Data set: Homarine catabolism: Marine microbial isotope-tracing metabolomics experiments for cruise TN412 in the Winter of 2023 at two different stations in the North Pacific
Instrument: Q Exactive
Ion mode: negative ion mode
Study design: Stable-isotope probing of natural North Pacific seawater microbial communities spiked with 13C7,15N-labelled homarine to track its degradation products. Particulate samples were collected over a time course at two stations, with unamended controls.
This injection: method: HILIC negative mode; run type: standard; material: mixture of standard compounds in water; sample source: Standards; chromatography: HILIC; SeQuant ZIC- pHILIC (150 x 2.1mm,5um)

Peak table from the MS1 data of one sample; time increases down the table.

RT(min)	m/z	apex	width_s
4.42	145.051	9.0e4	7
4.42	136.051	8.4e4	5
4.42	134.035	6.6e4	13
4.42	99.019	3.6e4	6
4.42	128.034	2.1e4	6
4.44	185.045	1.2e5	28
4.45	82.040	2.1e5	13
4.45	65.013	2.0e5	15
4.45	68.013	9.2e4	10
4.45	81.045	7.1e4	5
4.45	111.055	5.9e4	5
4.45	138.066	5.0e4	14
4.45	108.056	4.5e4	17
4.45	96.008	3.6e4	6
4.47	141.055	5.9e4	32
4.48	61.016	1.7e5	6
4.48	90.970	2.4e4	6
4.52	141.001	1.0e5	22
4.52	61.027	6.7e4	15
4.52	112.984	2.5e4	14
4.53	212.132	5.7e4	122
4.55	82.029	1.1e5	13
4.55	110.035	7.8e4	13
4.55	131.070	3.8e4	21
4.56	61.004	5.7e4	18
4.59	105.045	1.3e5	8
4.59	171.067	7.6e4	19
4.59	82.960	4.1e4	18
4.59	110.975	3.5e4	6
4.61	61.036	8.5e4	21
4.61	79.956	4.7e4	14
4.61	211.278	3.6e4	19
4.64	213.074	1.7e5	6
4.65	325.185	4.9e4	10
4.65	138.019	4.4e4	15
4.65	115.003	3.9e4	6
4.65	162.959	3.7e4	23
4.65	93.017	2.3e4	6
4.67	110.957	5.4e4	8
4.67	157.012	4.2e4	25
4.68	61.027	8.1e4	16
4.68	96.959	5.7e4	35
4.68	107.049	3.6e4	7
4.70	146.024	4.3e4	40
4.71	145.122	3.6e4	6
4.73	90.970	2.8e4	14
4.74	129.055	1.1e5	99
4.74	117.928	4.0e4	9
4.74	175.023	3.7e4	10
4.74	249.047	3.2e4	9
4.74	239.107	2.6e4	4
4.74	164.107	2.5e4	7
4.76	71.013	4.1e4	15
4.76	99.044	2.7e4	7
4.78	61.006	4.8e4	6
4.78	172.957	4.1e4	64
4.82	132.056	2.0e5	5
4.82	68.013	1.4e5	9
4.82	81.045	1.4e5	9
4.82	145.051	1.3e5	8
4.82	120.056	1.3e5	8
4.82	110.035	1.2e5	6
4.82	82.029	1.1e5	12
4.82	163.062	1.0e5	7
4.82	133.051	9.6e4	5
4.82	123.055	8.9e4	13
4.82	136.051	8.8e4	9
4.82	150.067	8.4e4	7
4.82	134.035	8.4e4	16
4.82	124.051	8.3e4	9
4.82	122.035	7.8e4	8
4.82	95.024	7.3e4	10
4.82	130.040	6.4e4	11
4.82	138.066	5.3e4	8
4.82	186.078	5.3e4	9
4.82	107.024	5.2e4	10
4.82	157.051	4.9e4	14
4.82	136.027	3.7e4	15
4.82	175.062	3.5e4	7
4.84	220.009	4.8e4	15
4.85	61.017	8.2e4	7
4.87	95.979	1.1e5	41
4.87	138.019	4.6e4	19
4.88	61.004	7.0e4	16
4.88	82.960	2.9e4	13
4.90	227.202	3.4e4	13
4.98	95.975	4.4e4	25
4.98	116.933	3.7e4	35
4.99	144.975	3.4e4	8
4.99	222.970	3.2e4	5
5.02	87.008	4.6e4	17
5.04	239.113	2.7e4	9
5.05	61.017	1.2e5	10
5.05	238.128	5.3e4	44
5.07	80.011	5.6e4	29
5.07	97.028	3.4e4	25
5.10	221.155	5.1e4	29
5.12	61.006	5.5e4	15
5.12	79.956	3.3e4	6
5.12	96.008	3.2e4	8
